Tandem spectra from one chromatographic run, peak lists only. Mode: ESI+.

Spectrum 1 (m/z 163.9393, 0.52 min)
strong (>30%): 103.053 120.080
medium (5-30%): 93.066 102.044 129.047
weak (<5%): 71.028 94.062 105.074 106.069 120.027 133.007

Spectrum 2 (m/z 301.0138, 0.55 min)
strong (>30%): 185.081 186.089 221.058
medium (5-30%): 107.059 108.067 159.081 168.056 169.061 187.091 204.030 219.040 223.055
weak (<5%): 222.062

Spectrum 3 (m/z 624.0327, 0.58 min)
strong (>30%): 622.029
medium (5-30%): 477.988 540.005 558.014

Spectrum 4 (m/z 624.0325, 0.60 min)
strong (>30%): 622.029
medium (5-30%): 477.986 540.005
weak (<5%): 393.969 558.015

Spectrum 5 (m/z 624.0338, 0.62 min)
strong (>30%): 622.029
medium (5-30%): 540.005 558.014
weak (<5%): 477.989

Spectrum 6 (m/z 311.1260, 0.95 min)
strong (>30%): 152.037 170.048 198.042 216.053
medium (5-30%): 96.988 114.092 114.970 141.050 141.968 150.053 171.051 188.055 198.011 198.093 199.045 199.093 200.204 204.033 208.114 217.057 281.092 283.093

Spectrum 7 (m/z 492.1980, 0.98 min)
strong (>30%): 172.043 190.053 266.030 283.131 284.040 285.128 302.051 303.139 379.114 397.123
medium (5-30%): 136.072 170.045 173.046 188.062 208.063 265.121 266.123 286.129 301.141 304.143 380.121 398.128

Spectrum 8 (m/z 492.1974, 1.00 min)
strong (>30%): 172.044 190.054 265.122 266.030 284.039 285.128 303.137 379.113
medium (5-30%): 152.037 170.047 173.044 188.060 208.064 267.034 283.132 285.044 301.144 302.052 303.054 304.137 380.120 397.126

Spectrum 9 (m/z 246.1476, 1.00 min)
strong (>30%): 136.072 142.068 151.073 152.037 170.047
medium (5-30%): 88.938 114.092 133.065 150.026 156.064 160.080 188.061 190.106 199.112 203.983 206.066 222.002
weak (<5%): 105.068 107.953 124.008 135.064 153.068

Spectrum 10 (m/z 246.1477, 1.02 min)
strong (>30%): 133.065 136.072 142.070 151.074 152.038 170.047 188.057
medium (5-30%): 96.079 114.091 132.100 153.038 160.079 171.051 186.019 190.108 199.112 206.075 211.079
weak (<5%): 53.958 146.879 153.074 156.057

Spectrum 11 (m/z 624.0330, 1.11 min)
strong (>30%): 622.029
medium (5-30%): 393.969 477.988 540.005 558.015

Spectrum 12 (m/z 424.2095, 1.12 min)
strong (>30%): 198.043 216.053
medium (5-30%): 152.036 170.049 199.045 217.057 234.064 311.127
weak (<5%): 188.060 312.132 329.137

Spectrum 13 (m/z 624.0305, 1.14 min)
strong (>30%): 622.029
medium (5-30%): 477.988 540.006
weak (<5%): 393.970 558.015

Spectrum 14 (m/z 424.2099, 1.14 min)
strong (>30%): 198.042 216.053
medium (5-30%): 152.037 170.047 199.045 217.057 234.063 311.127
weak (<5%): 329.138

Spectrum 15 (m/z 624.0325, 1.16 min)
strong (>30%): 622.029
medium (5-30%): 477.988 540.004
weak (<5%): 393.968 558.014

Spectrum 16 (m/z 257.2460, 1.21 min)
strong (>30%): 170.025
medium (5-30%): 96.080 114.090 114.974 139.008 140.991 141.983 168.011 171.030 172.042 181.961 186.016 188.034 189.032 196.016 197.997 198.019 202.995 204.029 214.017 232.020 250.044

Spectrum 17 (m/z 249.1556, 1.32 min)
strong (>30%): 115.958 136.072
medium (5-30%): 110.070 113.053 113.968 114.093 121.061 133.969 134.930 137.074 138.077 139.048 143.080 144.910 151.069 154.084 154.979 183.878 184.936 201.856 207.936 219.039

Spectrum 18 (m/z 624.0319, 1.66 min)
strong (>30%): 622.029
medium (5-30%): 477.987 540.005 558.015
weak (<5%): 393.969

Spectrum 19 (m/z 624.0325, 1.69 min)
strong (>30%): 622.029
medium (5-30%): 477.988 540.004 558.016

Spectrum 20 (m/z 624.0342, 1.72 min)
strong (>30%): 622.028
medium (5-30%): 477.987 540.004
weak (<5%): 393.969 475.992 558.015

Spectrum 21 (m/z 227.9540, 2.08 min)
strong (>30%): 114.091
medium (5-30%): 97.969 98.938 100.931 100.985 113.958 114.944 115.093 120.083 128.939 132.071 141.956 145.927 145.948 147.091 148.089 153.956 163.017 163.941 176.913 194.078 198.019

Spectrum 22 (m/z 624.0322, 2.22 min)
strong (>30%): 622.029
medium (5-30%): 477.988 540.005 558.013
weak (<5%): 393.970

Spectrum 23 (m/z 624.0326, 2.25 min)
strong (>30%): 622.029
medium (5-30%): 477.987 540.005 558.017

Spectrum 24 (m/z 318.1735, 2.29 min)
strong (>30%): 110.069 129.102 164.117 166.059 178.134 220.106 223.155 237.132 251.148 258.142
medium (5-30%): 46.923 114.088 130.085 138.062 157.094 176.119 198.171 233.143 240.133 259.128 279.141 311.146

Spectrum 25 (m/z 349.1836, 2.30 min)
strong (>30%): 349.180
medium (5-30%): 96.043 97.039 98.979 102.056 103.057 110.067 120.081 129.104 140.996 161.005 161.111 172.043 191.047 193.005 195.132 196.044 208.054 231.089 237.108 271.136 293.149

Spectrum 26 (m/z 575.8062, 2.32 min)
strong (>30%): 128.070 129.100 156.063 169.096 244.163 412.248 433.758 434.255 570.329
medium (5-30%): 141.100 143.078 147.110 159.115 200.137 245.168 257.113 285.101 315.197 384.227 455.261 466.285 575.807

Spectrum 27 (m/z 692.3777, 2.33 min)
strong (>30%): 169.097 240.134 241.081 342.129
medium (5-30%): 129.099 141.102 170.098 195.077 213.084 259.092 275.209 283.174 298.137 311.170 324.111 343.133 360.135 408.228 413.168 426.231 471.332 479.266

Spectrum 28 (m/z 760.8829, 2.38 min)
strong (>30%): 240.132 241.080 259.092 342.128 413.165 444.241 612.337
medium (5-30%): 130.049 141.101 169.096 195.077 213.086 311.172 316.113 343.132 360.141 408.222 414.169 431.175 445.247 541.294 545.798

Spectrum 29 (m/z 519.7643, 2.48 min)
strong (>30%): 120.080 129.101 141.062 198.086 276.168
medium (5-30%): 116.067 127.084 131.081 136.075 154.094 155.081 159.077 183.145 216.097 217.088 229.117 232.097 259.141 268.122 316.171 329.156 374.242

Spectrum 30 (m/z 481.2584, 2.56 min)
strong (>30%): 481.261
medium (5-30%): 110.072 120.080 121.079 129.102 130.104 136.088 157.096 181.088 187.103 196.118 210.085 215.141 217.083 220.029 227.114 257.180 263.095 266.161 281.146 283.174 285.170

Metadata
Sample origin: Homo sapiens
Instrument: maXis
Run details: material: gastrointestinal mucosal biopsy or stool; method: organic extract, maXis
Title: Human dataset
